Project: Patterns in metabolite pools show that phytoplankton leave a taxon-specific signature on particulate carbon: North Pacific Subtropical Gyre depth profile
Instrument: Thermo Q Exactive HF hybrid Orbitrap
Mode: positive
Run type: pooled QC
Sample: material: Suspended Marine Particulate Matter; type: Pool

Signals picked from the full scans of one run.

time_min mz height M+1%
5.46 136.022 1.8e5 -
5.46 363.228 9.2e4 23
5.47 141.047 2.9e5 -
5.47 146.060 6.8e4 -
5.48 156.991 3.5e5 -
5.48 127.039 3.6e5 -
5.49 473.200 6.6e4 -
5.49 468.245 5.6e4 -
5.49 156.991 3.1e5 -
5.49 599.838 6.0e4 58
5.50 111.021 6.8e5 -
5.50 123.049 6.0e5 -
5.51 406.244 6.4e4 -
5.52 663.868 1.4e5 71
5.52 123.046 9.7e4 -
5.53 111.021 5.6e5 -
5.53 400.240 1.0e5 48
5.53 552.302 8.2e4 -
5.53 188.564 1.5e5 -
5.53 524.271 6.3e4 34
5.54 489.234 6.9e4 32
5.55 507.244 5.0e4 -
5.56 540.302 8.3e4 27
5.56 477.234 4.7e4 -
5.58 127.039 4.6e5 -
5.58 231.116 1.5e5 -
5.58 473.272 4.6e4 -
5.58 521.807 8.2e4 67
5.59 109.524 6.0e4 -
5.59 339.158 5.8e4 -
5.59 156.991 4.2e5 -
5.59 472.770 1.0e5 -
5.61 141.047 3.7e5 -
5.61 410.202 2.0e5 19
5.61 111.044 1.7e5 -
5.61 129.055 1.2e5 -
5.61 96.045 1.0e5 -
5.61 126.055 9.2e4 -
5.61 115.039 8.9e4 -
5.61 99.045 8.0e4 -
